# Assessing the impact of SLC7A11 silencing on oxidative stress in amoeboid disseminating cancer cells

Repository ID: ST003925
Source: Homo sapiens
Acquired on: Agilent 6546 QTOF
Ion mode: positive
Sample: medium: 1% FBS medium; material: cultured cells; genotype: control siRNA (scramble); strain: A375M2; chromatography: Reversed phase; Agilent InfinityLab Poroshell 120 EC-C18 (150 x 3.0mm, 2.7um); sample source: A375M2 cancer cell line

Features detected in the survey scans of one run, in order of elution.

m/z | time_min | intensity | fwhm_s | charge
1175.136 | 12.48 | 7.1e3 | 9 | -
1305.273 | 12.48 | 6.9e3 | 12 | -
1321.912 | 12.48 | 6.3e3 | 19 | -
1282.411 | 12.48 | 6.3e3 | 8 | 2
949.842 | 12.48 | 6.1e3 | 6 | -
1321.527 | 12.48 | 5.8e3 | 11 | -
1490.747 | 12.48 | 5.7e3 | 9 | -
1024.931 | 12.50 | 1.7e4 | 14 | -
1040.029 | 12.50 | 1.6e4 | 16 | 2
226.250 | 12.50 | 1.6e4 | 5 | -
1024.947 | 12.50 | 1.5e4 | 12 | -
1277.416 | 12.50 | 1.4e4 | 12 | -
945.574 | 12.50 | 1.1e4 | 11 | -
1026.432 | 12.50 | 1.1e4 | 10 | 2
1280.420 | 12.50 | 1.1e4 | 7 | 2
1280.546 | 12.50 | 1.1e4 | 18 | -
1140.472 | 12.50 | 1.0e4 | 19 | 3
1485.613 | 12.50 | 9.8e3 | 6 | -
1280.286 | 12.50 | 8.9e3 | 19 | 2
1299.398 | 12.50 | 8.5e3 | 8 | -
1485.755 | 12.50 | 8.3e3 | 15 | -
933.661 | 12.50 | 7.9e3 | 8 | -
1282.670 | 12.50 | 7.7e3 | 14 | 2
1463.618 | 12.50 | 7.7e3 | 10 | -
1283.522 | 12.50 | 7.6e3 | 10 | -
1304.538 | 12.50 | 7.4e3 | 14 | -
1139.913 | 12.50 | 7.4e3 | 8 | 3
1046.112 | 12.50 | 7.1e3 | 7 | -
1283.299 | 12.50 | 7.1e3 | 9 | -
945.935 | 12.50 | 7.1e3 | 6 | -
1160.128 | 12.50 | 6.7e3 | 13 | 3
1136.196 | 12.50 | 6.6e3 | 7 | -
1040.436 | 12.50 | 6.6e3 | 13 | -
1277.838 | 12.50 | 6.4e3 | 9 | -
1024.343 | 12.50 | 6.2e3 | 6 | -
1282.766 | 12.50 | 5.7e3 | 8 | -
1136.443 | 12.50 | 5.4e3 | 8 | -
1460.349 | 12.51 | 1.3e4 | 13 | -
1299.678 | 12.51 | 1.2e4 | 9 | -
930.126 | 12.51 | 1.2e4 | 9 | -
1155.255 | 12.51 | 1.1e4 | 18 | -
1304.662 | 12.51 | 9.5e3 | 17 | 2
1140.819 | 12.51 | 9.2e3 | 10 | -
1300.542 | 12.51 | 8.1e3 | 18 | -
1157.812 | 12.51 | 7.5e3 | 17 | -
1043.834 | 12.51 | 7.2e3 | 7 | -
1156.043 | 12.51 | 7.1e3 | 9 | -
1485.769 | 12.51 | 6.3e3 | 7 | -
949.120 | 12.51 | 5.9e3 | 6 | -
1278.203 | 12.51 | 5.4e3 | 6 | 3
1278.059 | 12.53 | 1.8e4 | 13 | -
1138.704 | 12.53 | 1.7e4 | 5 | -
1042.224 | 12.53 | 1.2e4 | 13 | -
929.944 | 12.53 | 1.1e4 | 16 | -
929.307 | 12.53 | 8.5e3 | 15 | -
1155.932 | 12.53 | 8.1e3 | 24 | -
854.031 | 12.53 | 7.8e3 | 6 | -
1459.912 | 12.53 | 7.8e3 | 13 | -
1485.335 | 12.53 | 7.4e3 | 15 | -
1025.142 | 12.53 | 7.1e3 | 19 | -
1305.286 | 12.53 | 6.8e3 | 13 | -
1149.916 | 12.53 | 6.2e3 | 9 | -
1136.709 | 12.55 | 9.0e3 | 17 | -
1040.320 | 12.55 | 8.5e3 | 6 | -
1138.916 | 12.55 | 8.4e3 | 6 | -
1042.640 | 12.55 | 5.6e3 | 10 | -
1304.632 | 12.55 | 5.0e3 | 12 | -
1136.483 | 12.56 | 1.7e4 | 6 | -
1278.560 | 12.56 | 9.2e3 | 10 | -
1026.928 | 12.56 | 9.2e3 | 16 | -
1460.206 | 12.56 | 8.5e3 | 10 | -
1179.803 | 12.56 | 8.0e3 | 9 | -
1158.143 | 12.56 | 7.3e3 | 15 | -
1035.240 | 12.56 | 6.0e3 | 18 | -
1138.260 | 12.58 | 9.6e3 | 17 | -
1485.183 | 12.58 | 6.2e3 | 11 | -
1158.128 | 12.58 | 6.1e3 | 7 | -
1162.245 | 12.58 | 5.3e3 | 6 | -
1277.933 | 12.60 | 1.5e4 | 9 | -
1138.376 | 12.60 | 1.1e4 | 6 | -
1026.333 | 12.60 | 8.2e3 | 10 | -
1302.516 | 12.60 | 6.8e3 | 7 | -
1035.142 | 12.60 | 6.7e3 | 16 | -
1149.810 | 12.60 | 6.6e3 | 10 | -
1034.929 | 12.60 | 6.5e3 | 9 | -
1293.301 | 12.60 | 5.6e3 | 11 | 2
941.039 | 12.60 | 4.9e3 | 8 | -
1300.290 | 12.61 | 8.6e3 | 18 | -
1034.940 | 12.61 | 6.1e3 | 21 | -
1302.774 | 12.61 | 5.3e3 | 12 | -
1136.385 | 12.63 | 1.2e4 | 14 | -
1280.403 | 12.63 | 7.9e3 | 12 | -
1155.368 | 12.63 | 7.3e3 | 14 | -
1460.489 | 12.63 | 6.1e3 | 16 | -
1149.707 | 12.63 | 5.8e3 | 8 | 3
475.319 | 12.63 | 5.5e3 | 19 | -
632.781 | 12.63 | 5.4e3 | 47 | -
1155.271 | 12.63 | 5.0e3 | 9 | -
1460.191 | 12.65 | 9.4e3 | 15 | -
1460.330 | 12.65 | 8.1e3 | 14 | -
1293.664 | 12.65 | 6.7e3 | 21 | -
933.122 | 12.65 | 5.7e3 | 13 | -
588.818 | 12.65 | 5.6e3 | 14 | -
1169.596 | 12.65 | 4.9e3 | 7 | -
273.164 | 12.66 | 9.3e3 | 5 | -
1293.535 | 12.66 | 7.0e3 | 24 | -
931.752 | 12.66 | 5.8e3 | 6 | -
1282.406 | 12.66 | 5.5e3 | 11 | -
1315.414 | 12.66 | 5.0e3 | 18 | -
1150.153 | 12.68 | 6.3e3 | 30 | -
1136.606 | 12.68 | 6.0e3 | 15 | -
475.247 | 12.70 | 8.1e3 | 4 | -
1293.286 | 12.70 | 6.6e3 | 19 | -
566.840 | 12.70 | 6.2e3 | 89 | -
1141.259 | 12.71 | 5.4e3 | 16 | -
1140.826 | 12.71 | 4.6e3 | 7 | -
1022.542 | 12.73 | 9.7e3 | 22 | -
325.112 | 12.75 | 1.7e4 | 7 | -
929.586 | 12.75 | 7.2e3 | 8 | -
1293.675 | 12.75 | 6.7e3 | 32 | -
929.490 | 12.75 | 6.4e3 | 25 | -
1293.556 | 12.75 | 5.8e3 | 19 | -
1149.820 | 12.76 | 8.0e3 | 27 | -
1136.487 | 12.76 | 6.3e3 | 36 | -
941.125 | 12.76 | 6.0e3 | 8 | -
1022.220 | 12.76 | 5.8e3 | 6 | -
1149.707 | 12.76 | 5.4e3 | 23 | -
118.927 | 12.76 | 5.4e3 | 159 | -
1299.656 | 12.78 | 5.3e3 | 23 | -
372.867 | 12.78 | 5.0e3 | 104 | -
1138.270 | 12.78 | 5.0e3 | 9 | -
1141.040 | 12.78 | 4.7e3 | 7 | -
1278.173 | 12.80 | 9.9e3 | 7 | -
196.915 | 12.80 | 8.1e3 | 23 | -
1136.270 | 12.80 | 8.0e3 | 20 | -
1278.146 | 12.80 | 6.8e3 | 9 | -
351.095 | 12.81 | 2.1e4 | 5 | -
1277.919 | 12.81 | 1.1e4 | 21 | -
1135.939 | 12.81 | 9.2e3 | 25 | -
140.949 | 12.81 | 8.2e3 | 117 | -
1149.827 | 12.81 | 4.9e3 | 15 | -
1299.673 | 12.81 | 4.9e3 | 15 | -
328.160 | 12.83 | 2.3e4 | 5 | -
257.123 | 12.83 | 1.5e4 | 5 | -
1022.641 | 12.83 | 8.6e3 | 13 | -
1293.418 | 12.83 | 6.0e3 | 26 | -
1300.298 | 12.83 | 5.4e3 | 7 | -
306.178 | 12.85 | 1.5e4 | 6 | -
280.134 | 12.85 | 9.7e3 | 4 | -
1302.412 | 12.85 | 5.0e3 | 10 | -
1293.423 | 12.85 | 4.9e3 | 38 | -
1026.631 | 12.85 | 4.8e3 | 13 | -
318.139 | 12.86 | 1.2e4 | 5 | -
1277.551 | 12.86 | 5.8e3 | 13 | -
1149.940 | 12.86 | 5.4e3 | 28 | -
296.157 | 12.88 | 1.1e4 | 6 | -
283.112 | 12.88 | 7.1e3 | 7 | -
1022.346 | 12.88 | 6.0e3 | 20 | 2
1035.137 | 12.88 | 5.1e3 | 5 | -
1024.835 | 12.90 | 6.3e3 | 13 | -
1040.136 | 12.91 | 6.2e3 | 7 | -
1069.409 | 12.91 | 4.5e3 | 6 | -
1277.801 | 12.93 | 8.3e3 | 32 | -
374.901 | 12.93 | 6.9e3 | 99 | -
1277.421 | 12.93 | 5.9e3 | 9 | -
1280.793 | 12.93 | 4.6e3 | 13 | -
1222.484 | 12.93 | 4.5e3 | 8 | -
1222.316 | 12.95 | 9.1e3 | 6 | -
1222.466 | 12.95 | 7.2e3 | 6 | -
1069.786 | 12.95 | 6.9e3 | 6 | -
1135.817 | 12.95 | 6.7e3 | 39 | -
1069.663 | 12.95 | 5.6e3 | 9 | -
1222.188 | 12.95 | 5.6e3 | 7 | -
1300.041 | 12.95 | 5.1e3 | 11 | -
1069.542 | 12.95 | 4.9e3 | 5 | -
396.896 | 12.95 | 4.5e3 | 8 | -
581.167 | 12.96 | 9.2e3 | 9 | -
1222.612 | 12.96 | 6.4e3 | 5 | -
1222.041 | 12.96 | 6.3e3 | 7 | -
1222.332 | 12.96 | 6.2e3 | 7 | -
588.815 | 12.96 | 6.1e3 | 9 | -
1278.181 | 12.96 | 5.7e3 | 10 | -
1022.231 | 12.98 | 5.7e3 | 8 | 2
1222.342 | 12.98 | 5.3e3 | 10 | -
158.967 | 12.98 | 4.6e3 | 27 | -
929.572 | 12.98 | 4.6e3 | 11 | -
1069.920 | 12.98 | 4.5e3 | 7 | -
1136.153 | 13.00 | 9.7e3 | 18 | -
252.154 | 13.00 | 8.6e3 | 5 | -
588.820 | 13.00 | 6.9e3 | 61 | -
1024.535 | 13.00 | 5.7e3 | 19 | -
295.148 | 13.00 | 5.4e3 | 21 | -
1136.587 | 13.01 | 5.7e3 | 15 | -
1024.731 | 13.05 | 5.4e3 | 16 | -
396.891 | 13.05 | 5.3e3 | 39 | -
929.670 | 13.05 | 4.6e3 | 32 | -
246.932 | 13.06 | 5.2e3 | 73 | -
523.174 | 13.08 | 1.5e4 | 8 | 1
483.182 | 13.08 | 1.0e4 | 5 | -
403.226 | 13.08 | 5.8e3 | 5 | -
1022.655 | 13.08 | 5.2e3 | 33 | -
287.303 | 13.10 | 8.7e3 | 6 | -
1278.169 | 13.10 | 6.9e3 | 31 | -
1277.766 | 13.10 | 5.0e3 | 14 | -
1155.592 | 13.10 | 4.8e3 | 14 | -
626.772 | 13.10 | 4.6e3 | 30 | -
147.079 | 13.11 | 1.3e4 | 5 | -
356.360 | 13.11 | 7.2e3 | 5 | -
501.194 | 13.11 | 4.6e3 | 6 | -
1155.706 | 13.13 | 4.5e3 | 8 | -
447.252 | 13.15 | 7.3e3 | 5 | -
1277.922 | 13.15 | 6.3e3 | 25 | -
1135.711 | 13.16 | 5.0e3 | 16 | 3
158.968 | 13.16 | 4.8e3 | 102 | -
390.251 | 13.18 | 4.5e3 | 13 | -
346.255 | 13.20 | 1.7e4 | 5 | -
102.942 | 13.20 | 5.1e3 | 105 | -
313.195 | 13.21 | 9.8e3 | 5 | -
389.247 | 13.23 | 2.0e4 | 12 | -
252.863 | 13.23 | 5.9e3 | 98 | -
410.816 | 13.23 | 4.9e3 | 130 | -
1022.843 | 13.25 | 4.8e3 | 18 | -
1136.377 | 13.26 | 5.6e3 | 10 | -
192.100 | 13.28 | 5.0e3 | 4 | -
301.113 | 13.30 | 1.2e4 | 7 | -
387.148 | 13.31 | 4.8e3 | 4 | -
372.149 | 13.33 | 1.0e4 | 9 | -
1135.818 | 13.33 | 5.4e3 | 5 | -
524.243 | 13.35 | 7.4e3 | 4 | -
331.211 | 13.35 | 5.7e3 | 6 | -
246.240 | 13.36 | 7.1e3 | 4 | -
221.188 | 13.38 | 9.4e3 | 11 | -
1136.042 | 13.38 | 6.5e3 | 20 | -
401.211 | 13.38 | 4.7e3 | 11 | -
218.909 | 13.38 | 4.6e3 | 149 | -
376.889 | 13.38 | 4.6e3 | 33 | -
353.313 | 13.40 | 6.3e3 | 5 | -
338.154 | 13.41 | 1.4e4 | 6 | -
1277.532 | 13.41 | 4.8e3 | 14 | -
279.117 | 13.43 | 5.4e3 | 4 | -
396.884 | 13.43 | 4.5e3 | 46 | -
289.119 | 13.45 | 9.4e3 | 7 | -
270.277 | 13.46 | 2.0e4 | 5 | -
240.266 | 13.46 | 6.8e3 | 5 | -
610.802 | 13.46 | 6.5e3 | 132 | -
226.250 | 13.48 | 7.7e3 | 5 | -
1022.640 | 13.48 | 6.1e3 | 47 | -
315.174 | 13.50 | 9.0e3 | 9 | -
296.292 | 13.50 | 6.4e3 | 6 | -
339.334 | 13.50 | 6.1e3 | 9 | -
306.179 | 13.51 | 2.4e4 | 6 | 1
633.330 | 13.51 | 1.9e4 | 4 | -
190.084 | 13.51 | 1.7e4 | 6 | -
344.134 | 13.51 | 1.4e4 | 6 | -
379.325 | 13.51 | 6.1e3 | 4 | -
340.318 | 13.51 | 6.1e3 | 8 | -
626.766 | 13.53 | 6.1e3 | 86 | -
524.242 | 13.56 | 5.5e3 | 4 | -
357.084 | 13.58 | 1.6e4 | 5 | -
118.946 | 13.58 | 5.8e3 | 71 | -
507.147 | 13.63 | 1.4e4 | 6 | -
251.100 | 13.63 | 6.8e3 | 5 | -
418.874 | 13.63 | 6.0e3 | 96 | -
404.296 | 13.63 | 4.9e3 | 10 | -
341.349 | 13.65 | 1.2e4 | 6 | -
375.167 | 13.65 | 7.6e3 | 5 | -
461.267 | 13.65 | 7.0e3 | 16 | -
320.157 | 13.66 | 1.0e4 | 6 | -
493.011 | 13.66 | 6.1e3 | 6 | -
136.930 | 13.68 | 6.2e3 | 145 | -
311.266 | 13.75 | 5.5e3 | 5 | -
648.748 | 13.75 | 5.0e3 | 86 | -
1022.627 | 13.76 | 5.3e3 | 16 | -
394.850 | 13.76 | 5.1e3 | 175 | -
478.804 | 13.76 | 4.8e3 | 79 | -
503.279 | 13.78 | 7.7e3 | 8 | -
440.857 | 13.80 | 5.9e3 | 87 | -
547.305 | 13.83 | 4.5e3 | 8 | -
226.178 | 13.85 | 8.1e3 | 5 | -
588.822 | 13.88 | 5.5e3 | 108 | -
676.754 | 13.90 | 4.6e3 | 24 | -
304.297 | 13.91 | 8.0e3 | 13 | -
239.965 | 13.91 | 7.4e3 | 186 | -
471.215 | 13.95 | 1.7e4 | 11 | 1
117.930 | 13.95 | 1.0e4 | 153 | -
1208.742 | 13.95 | 8.5e3 | 6 | -
424.108 | 13.95 | 5.0e3 | 4 | -
1208.447 | 13.95 | 4.9e3 | 14 | -
471.179 | 13.96 | 8.6e3 | 6 | -
1208.585 | 13.96 | 7.2e3 | 8 | -
1208.723 | 13.96 | 7.0e3 | 10 | -
1208.878 | 13.96 | 6.3e3 | 6 | -
1209.011 | 13.96 | 6.0e3 | 13 | -
1208.309 | 13.96 | 4.9e3 | 8 | 1
626.765 | 13.96 | 4.5e3 | 47 | -
341.154 | 14.00 | 7.0e3 | 15 | -
1208.598 | 14.00 | 5.6e3 | 14 | -
126.935 | 14.01 | 7.2e3 | 123 | -
214.926 | 14.03 | 1.3e4 | 12 | -
420.207 | 14.03 | 1.1e4 | 6 | 1
174.876 | 14.03 | 4.6e3 | 88 | -
186.220 | 14.06 | 1.5e4 | 6 | -
311.101 | 14.06 | 5.3e3 | 5 | -
218.888 | 14.08 | 8.5e3 | 205 | -
588.829 | 14.08 | 4.9e3 | 7 | -
263.123 | 14.10 | 1.4e4 | 7 | -
456.823 | 14.11 | 9.9e3 | 221 | -
632.783 | 14.13 | 6.4e3 | 104 | -
221.188 | 14.13 | 4.9e3 | 27 | -
301.196 | 14.16 | 6.3e3 | 9 | -
418.877 | 14.20 | 6.3e3 | 177 | -
451.190 | 14.20 | 4.9e3 | 4 | -
654.765 | 14.20 | 4.7e3 | 86 | -
609.348 | 14.20 | 4.6e3 | 15 | -
447.289 | 14.21 | 2.0e4 | 15 | 1
282.891 | 14.21 | 6.7e3 | 193 | -
295.149 | 14.21 | 6.3e3 | 7 | -
320.850 | 14.21 | 5.6e3 | 129 | -
202.215 | 14.21 | 4.6e3 | 4 | -
462.841 | 14.23 | 4.5e3 | 46 | -
289.138 | 14.25 | 6.2e3 | 8 | -
396.886 | 14.26 | 5.4e3 | 39 | -
490.295 | 14.28 | 5.8e3 | 10 | -
356.277 | 14.28 | 5.3e3 | 7 | -
235.204 | 14.30 | 5.7e3 | 11 | -
236.160 | 14.30 | 5.2e3 | 5 | -
536.278 | 14.33 | 2.2e4 | 5 | 1
424.108 | 14.33 | 1.7e4 | 6 | 1
514.297 | 14.33 | 1.5e4 | 5 | -
402.126 | 14.33 | 6.6e3 | 5 | -
453.376 | 14.35 | 2.4e4 | 5 | 1
267.118 | 14.35 | 5.0e3 | 5 | -
589.449 | 14.36 | 1.5e4 | 6 | 1
610.808 | 14.38 | 5.7e3 | 24 | -
360.272 | 14.40 | 1.6e4 | 5 | -
355.329 | 14.41 | 1.0e4 | 6 | -
345.308 | 14.41 | 7.7e3 | 4 | -
396.895 | 14.41 | 5.7e3 | 153 | -
235.129 | 14.43 | 6.3e3 | 14 | -
348.185 | 14.43 | 4.9e3 | 4 | -
467.392 | 14.45 | 7.0e3 | 5 | 1
840.147 | 14.48 | 6.4e3 | 7 | 1
332.598 | 14.50 | 1.4e4 | 6 | 2
664.196 | 14.50 | 1.0e4 | 6 | 1
643.267 | 14.50 | 9.2e3 | 5 | -
710.193 | 14.50 | 8.6e3 | 6 | 1
481.168 | 14.50 | 6.9e3 | 5 | -
323.592 | 14.50 | 5.8e3 | 5 | -
315.603 | 14.50 | 5.2e3 | 4 | -
846.165 | 14.50 | 4.7e3 | 6 | -
716.206 | 14.50 | 4.7e3 | 5 | -
321.145 | 14.51 | 1.4e4 | 6 | -
336.175 | 14.51 | 1.2e4 | 6 | 1
553.383 | 14.51 | 7.0e3 | 16 | -
311.189 | 14.51 | 4.8e3 | 19 | -
337.196 | 14.56 | 9.9e3 | 7 | -
304.885 | 14.56 | 8.2e3 | 259 | -
450.807 | 14.60 | 7.7e3 | 203 | -
226.251 | 14.60 | 5.6e3 | 6 | -
299.107 | 14.60 | 5.2e3 | 9 | -
183.111 | 14.60 | 4.7e3 | 6 | -
539.150 | 14.61 | 5.3e3 | 4 | -
318.297 | 14.63 | 5.9e3 | 4 | -
213.144 | 14.66 | 1.2e4 | 6 | -
373.216 | 14.66 | 7.1e3 | 13 | -
491.127 | 14.66 | 6.9e3 | 4 | -
214.926 | 14.68 | 1.1e4 | 14 | -
212.117 | 14.70 | 1.2e4 | 5 | -
195.090 | 14.71 | 5.8e3 | 4 | -
202.923 | 14.73 | 1.1e4 | 285 | -
196.915 | 14.73 | 6.2e3 | 11 | -
119.085 | 14.75 | 1.3e4 | 6 | -
366.140 | 14.75 | 5.4e3 | 5 | -
670.736 | 14.75 | 4.9e3 | 49 | -
632.785 | 14.75 | 4.7e3 | 51 | -
191.105 | 14.76 | 1.2e4 | 5 | -
172.168 | 14.76 | 8.1e3 | 4 | -
355.329 | 14.83 | 1.0e4 | 5 | -
271.272 | 14.85 | 1.3e4 | 7 | 1
140.001 | 14.85 | 4.5e3 | 89 | -
279.155 | 14.86 | 1.3e4 | 5 | -
211.142 | 14.86 | 7.3e3 | 7 | -
313.355 | 14.88 | 2.5e4 | 8 | 1
453.208 | 14.88 | 8.4e3 | 6 | -
296.329 | 14.88 | 4.9e3 | 8 | -
285.287 | 14.90 | 8.5e3 | 8 | 1
377.348 | 14.91 | 6.4e3 | 7 | -
320.330 | 14.91 | 6.1e3 | 8 | -
301.283 | 14.93 | 9.2e3 | 6 | -
240.230 | 14.93 | 8.5e3 | 7 | -
567.275 | 14.93 | 5.8e3 | 6 | -
610.809 | 14.93 | 5.3e3 | 15 | -
340.280 | 14.96 | 1.3e4 | 5 | 1
295.067 | 14.96 | 1.2e4 | 6 | 1
230.246 | 14.96 | 1.2e4 | 5 | -
539.150 | 14.98 | 1.9e4 | 5 | 1
240.134 | 14.98 | 1.4e4 | 6 | 1
258.880 | 14.98 | 9.0e3 | 222 | -
218.152 | 14.98 | 6.5e3 | 6 | -
255.112 | 15.00 | 6.9e3 | 7 | -
